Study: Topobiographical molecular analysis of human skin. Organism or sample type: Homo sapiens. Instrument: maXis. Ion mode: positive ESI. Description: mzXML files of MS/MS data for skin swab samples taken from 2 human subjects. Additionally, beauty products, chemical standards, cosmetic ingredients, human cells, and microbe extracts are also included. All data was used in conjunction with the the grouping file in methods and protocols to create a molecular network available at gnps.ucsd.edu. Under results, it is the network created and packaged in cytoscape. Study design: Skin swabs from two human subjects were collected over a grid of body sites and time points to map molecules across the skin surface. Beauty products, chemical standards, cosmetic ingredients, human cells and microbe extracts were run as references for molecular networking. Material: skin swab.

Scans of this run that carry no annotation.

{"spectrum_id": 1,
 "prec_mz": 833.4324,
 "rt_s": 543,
 "mz_values": [365.135, 366.134, 367.148, 413.268, 441.302, 173.073, 596.753, 325.198, 830.628, 435.351, 830.685, 831.639, 244.115, 279.122],
 "intensity_values": [100.0, 39.9, 14.5, 11.5, 8.5, 8.0, 7.3, 6.7, 6.4, 6.2, 6.2, 6.2, 5.7, 5.7]}

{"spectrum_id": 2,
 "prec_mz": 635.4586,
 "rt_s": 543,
 "mz_values": [626.976, 627.475, 117.089, 337.101, 627.977, 115.109, 173.153, 231.193, 325.197, 629.460, 628.473, 232.199, 347.278, 633.423],
 "intensity_values": [100.0, 78.4, 43.7, 43.4, 39.0, 37.5, 35.9, 31.0, 21.7, 18.3, 17.6, 16.4, 16.4, 16.4]}

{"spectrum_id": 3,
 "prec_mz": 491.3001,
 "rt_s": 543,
 "mz_values": [337.147, 209.130, 351.172, 290.170, 149.020, 145.104, 476.406, 422.320, 453.354, 200.872, 224.154, 149.131, 177.092, 285.277],
 "intensity_values": [100.0, 94.9, 92.3, 66.6, 64.1, 61.5, 59.0, 56.4, 56.4, 53.8, 53.8, 51.3, 51.3, 51.3]}

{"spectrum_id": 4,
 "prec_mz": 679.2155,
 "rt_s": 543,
 "mz_values": [365.134, 337.103, 663.451, 366.137, 383.139, 261.108, 439.201, 664.460, 338.105, 327.074, 495.266, 384.143, 440.200, 233.181],
 "intensity_values": [100.0, 50.2, 45.1, 30.8, 26.8, 18.0, 15.0, 13.4, 12.5, 12.3, 8.8, 7.0, 7.0, 6.2]}

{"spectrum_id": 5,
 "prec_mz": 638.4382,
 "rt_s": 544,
 "mz_values": [635.488, 635.989, 636.490, 626.973, 627.475, 173.151, 627.971, 231.195, 629.954, 175.132, 233.173, 115.110, 117.090, 629.455],
 "intensity_values": [100.0, 99.8, 43.1, 20.2, 18.5, 18.3, 8.8, 7.6, 7.4, 6.8, 6.7, 6.7, 5.5, 5.3]}

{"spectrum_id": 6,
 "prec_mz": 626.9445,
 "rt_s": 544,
 "mz_values": [623.441, 173.152, 269.716, 115.110, 231.193, 298.738, 175.131, 281.245, 117.087, 289.233, 330.236, 327.758, 233.172, 624.436],
 "intensity_values": [100.0, 92.1, 82.8, 45.3, 44.6, 41.7, 40.3, 37.4, 36.0, 35.3, 33.8, 32.4, 30.9, 29.5]}

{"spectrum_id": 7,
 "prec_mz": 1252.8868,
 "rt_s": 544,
 "mz_values": [115.110, 173.152, 243.938, 621.420, 260.946, 371.190, 701.503, 787.659, 591.441, 228.948, 338.090, 384.203, 422.169, 699.496],
 "intensity_values": [100.0, 80.0, 68.5, 68.5, 65.7, 65.7, 65.7, 65.7, 62.8, 60.0, 60.0, 60.0, 60.0, 60.0]}

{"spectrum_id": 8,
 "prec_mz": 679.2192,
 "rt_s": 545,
 "mz_values": [365.134, 337.102, 366.135, 663.454, 383.136, 261.109, 338.104, 439.204, 262.110, 367.145, 327.071, 664.455, 495.267, 368.151],
 "intensity_values": [100.0, 51.3, 24.5, 21.9, 21.4, 16.5, 12.9, 12.2, 7.4, 6.6, 6.2, 6.0, 5.3, 4.8]}

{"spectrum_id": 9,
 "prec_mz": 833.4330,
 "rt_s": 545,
 "mz_values": [365.135, 519.366, 366.133, 337.095, 367.145, 175.015, 321.115, 617.508, 831.555, 115.107, 495.346, 545.345, 338.240, 779.611],
 "intensity_values": [100.0, 22.6, 21.5, 17.2, 16.7, 12.6, 9.9, 9.1, 9.1, 7.5, 7.5, 7.5, 7.0, 7.0]}

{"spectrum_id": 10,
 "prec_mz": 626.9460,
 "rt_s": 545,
 "mz_values": [173.152, 231.194, 269.717, 115.110, 174.155, 298.742, 623.435, 270.221, 299.238, 117.089, 328.260, 233.175, 347.274, 301.221],
 "intensity_values": [100.0, 52.2, 40.9, 40.3, 38.0, 36.0, 35.1, 30.5, 29.2, 22.1, 20.1, 19.2, 17.5, 16.9]}

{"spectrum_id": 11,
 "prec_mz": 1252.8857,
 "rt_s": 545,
 "mz_values": [173.151, 115.109, 1251.309, 365.131, 116.116, 337.104, 430.874, 115.079, 231.059, 354.838, 231.197, 249.205, 366.128, 901.745],
 "intensity_values": [100.0, 93.8, 77.1, 68.8, 60.4, 58.3, 58.3, 56.2, 54.2, 50.0, 47.9, 47.9, 47.9, 47.9]}

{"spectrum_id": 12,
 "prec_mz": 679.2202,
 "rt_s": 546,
 "mz_values": [365.134, 337.101, 366.137, 338.103, 383.141, 663.454, 367.143, 664.460, 655.432, 261.155, 328.085, 677.467, 209.084, 657.414],
 "intensity_values": [100.0, 51.9, 42.0, 13.3, 12.8, 12.1, 10.6, 7.7, 6.9, 5.3, 5.1, 5.1, 4.8, 4.6]}

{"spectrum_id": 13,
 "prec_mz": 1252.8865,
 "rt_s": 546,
 "mz_values": [117.090, 173.151, 115.110, 174.154, 231.188, 639.467, 175.129, 601.336, 365.139, 161.129, 337.091, 347.281, 124.932, 235.211],
 "intensity_values": [100.0, 81.5, 48.5, 43.3, 36.1, 32.0, 28.9, 27.8, 24.8, 23.7, 23.7, 23.7, 22.7, 22.7]}

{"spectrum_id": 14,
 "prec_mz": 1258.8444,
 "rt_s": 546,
 "mz_values": [1254.948, 1253.943, 1255.954, 1256.943, 365.130, 182.018, 768.023, 337.209, 471.186, 198.787, 261.103, 393.837, 917.427, 117.092],
 "intensity_values": [100.0, 78.9, 35.7, 22.5, 12.3, 11.0, 11.0, 10.6, 10.1, 9.7, 9.7, 9.7, 9.7, 9.3]}

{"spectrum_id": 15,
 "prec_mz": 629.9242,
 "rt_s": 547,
 "mz_values": [626.973, 627.477, 173.151, 627.979, 231.192, 269.716, 233.173, 115.110, 272.195, 347.274, 214.151, 298.739, 299.240, 241.196],
 "intensity_values": [100.0, 78.5, 65.5, 56.6, 46.4, 35.6, 29.8, 26.0, 24.6, 24.3, 20.4, 20.4, 20.4, 19.3]}

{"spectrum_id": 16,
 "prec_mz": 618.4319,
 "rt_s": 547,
 "mz_values": [616.474, 327.251, 599.449, 173.151, 129.053, 233.174, 473.309, 349.252, 495.291, 111.042, 600.449, 115.110, 112.045, 255.195],
 "intensity_values": [100.0, 32.3, 27.5, 27.3, 26.7, 21.7, 18.2, 16.3, 15.0, 14.2, 13.4, 12.3, 11.8, 11.8]}

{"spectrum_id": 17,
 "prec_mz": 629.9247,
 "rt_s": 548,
 "mz_values": [626.973, 173.151, 627.475, 231.193, 269.716, 115.109, 627.979, 175.131, 272.195, 298.737, 214.154, 270.217, 327.756, 117.090],
 "intensity_values": [100.0, 66.9, 60.7, 36.2, 32.3, 30.2, 28.6, 26.7, 24.1, 23.2, 19.5, 17.9, 17.7, 15.8]}

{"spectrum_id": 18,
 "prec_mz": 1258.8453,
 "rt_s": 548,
 "mz_values": [1254.949, 1253.943, 1255.948, 1256.956, 294.228, 640.951, 1255.579, 525.322, 621.423, 186.902, 640.448, 305.138, 1097.779, 117.118],
 "intensity_values": [100.0, 56.8, 40.3, 19.1, 11.1, 11.1, 10.8, 10.1, 10.1, 9.4, 9.0, 8.6, 8.6, 8.3]}

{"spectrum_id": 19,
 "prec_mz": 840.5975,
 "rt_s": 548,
 "mz_values": [227.198, 228.200, 365.129, 837.612, 837.508, 641.450, 175.132, 761.581, 838.515, 199.167, 761.616, 337.104, 173.156, 386.786],
 "intensity_values": [100.0, 23.4, 10.2, 10.2, 10.0, 9.3, 8.6, 8.2, 8.2, 7.0, 7.0, 6.8, 5.9, 5.9]}

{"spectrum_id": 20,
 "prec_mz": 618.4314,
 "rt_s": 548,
 "mz_values": [616.473, 173.153, 599.449, 129.053, 615.429, 255.192, 473.306, 327.249, 233.170, 395.361, 231.191, 111.040, 269.245, 337.093],
 "intensity_values": [100.0, 59.8, 38.2, 37.0, 26.4, 25.2, 24.4, 21.9, 17.5, 17.1, 16.7, 14.2, 13.8, 13.8]}

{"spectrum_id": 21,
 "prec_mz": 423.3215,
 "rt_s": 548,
 "mz_values": [421.322, 233.079, 174.990, 239.143, 243.237, 421.222, 111.114, 177.108, 201.998, 216.174, 366.127, 379.296, 162.905, 219.211],
 "intensity_values": [100.0, 93.3, 90.0, 90.0, 80.0, 80.0, 76.7, 76.7, 76.7, 76.7, 73.3, 66.7, 63.3, 63.3]}

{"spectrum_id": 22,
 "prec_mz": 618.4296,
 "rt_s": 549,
 "mz_values": [173.154, 337.104, 615.443, 231.195, 616.474, 365.138, 600.454, 261.202, 129.053, 599.443, 175.135, 541.375, 234.176, 267.231],
 "intensity_values": [100.0, 100.0, 96.3, 84.2, 84.2, 65.8, 64.7, 54.9, 50.0, 47.6, 46.3, 46.3, 42.7, 41.5]}

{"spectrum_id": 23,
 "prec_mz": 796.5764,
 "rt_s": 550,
 "mz_values": [227.199, 337.104, 365.133, 228.201, 111.042, 177.087, 175.014, 231.192, 794.702, 233.177, 291.212, 323.140, 793.544, 641.454],
 "intensity_values": [100.0, 30.6, 26.1, 14.6, 9.3, 9.1, 8.3, 7.8, 7.8, 7.4, 7.4, 7.0, 6.7, 6.5]}

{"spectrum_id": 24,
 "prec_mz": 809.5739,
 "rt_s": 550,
 "mz_values": [365.134, 366.135, 337.101, 115.109, 173.152, 807.516, 163.071, 283.266, 338.105, 469.335, 347.281, 367.143, 807.266, 145.126],
 "intensity_values": [100.0, 31.3, 24.4, 17.4, 15.9, 14.1, 10.8, 10.8, 10.0, 9.7, 9.2, 9.2, 9.0, 7.9]}

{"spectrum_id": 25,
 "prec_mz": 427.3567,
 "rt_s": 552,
 "mz_values": [309.276, 310.279, 425.276, 107.967, 392.797, 93.067, 221.182, 425.368, 141.109, 241.146, 247.233, 307.076, 365.136, 233.182],
 "intensity_values": [100.0, 27.7, 10.7, 6.0, 5.6, 5.3, 5.1, 5.1, 4.9, 4.9, 4.9, 4.9, 4.9, 4.7]}

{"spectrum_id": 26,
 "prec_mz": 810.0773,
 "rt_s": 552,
 "mz_values": [365.133, 283.264, 366.138, 173.152, 115.110, 233.170, 449.364, 465.371, 381.105, 163.078, 176.131, 311.215, 808.089, 231.193],
 "intensity_values": [100.0, 17.4, 13.7, 12.3, 11.1, 11.1, 10.2, 8.8, 8.2, 8.0, 7.8, 7.8, 7.8, 7.6]}

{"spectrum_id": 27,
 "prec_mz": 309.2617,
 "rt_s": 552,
 "mz_values": [141.114, 112.093, 95.084, 101.053, 158.964, 279.235, 165.128, 227.201, 239.174, 285.039],
 "intensity_values": [100.0, 83.4, 73.3, 70.0, 70.0, 70.0, 66.7, 63.4, 63.4, 63.4]}

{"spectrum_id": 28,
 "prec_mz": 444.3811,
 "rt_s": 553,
 "mz_values": [309.277, 310.281, 427.379, 141.158, 311.279, 145.121, 228.912, 107.965, 146.126, 125.132, 164.141, 265.248, 442.373, 214.180],
 "intensity_values": [100.0, 22.6, 13.7, 11.5, 11.3, 8.6, 7.3, 6.6, 6.6, 5.5, 5.5, 5.5, 5.3, 5.1]}

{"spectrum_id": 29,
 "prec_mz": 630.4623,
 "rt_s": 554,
 "mz_values": [341.267, 613.464, 342.270, 614.470, 309.275, 487.321, 129.054, 283.260, 488.322, 281.246, 343.271, 469.315, 343.169, 101.058],
 "intensity_values": [100.0, 40.8, 22.1, 20.1, 14.8, 14.2, 11.1, 11.1, 10.3, 10.0, 10.0, 9.6, 9.0, 8.1]}

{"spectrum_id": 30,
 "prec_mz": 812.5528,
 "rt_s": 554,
 "mz_values": [810.117, 365.134, 809.614, 810.618, 366.136, 115.110, 367.139, 231.191, 173.152, 283.258, 117.089, 327.250, 809.498, 101.059],
 "intensity_values": [100.0, 97.2, 74.5, 41.7, 32.7, 21.8, 14.8, 13.9, 13.6, 9.9, 9.4, 8.7, 6.9, 6.3]}
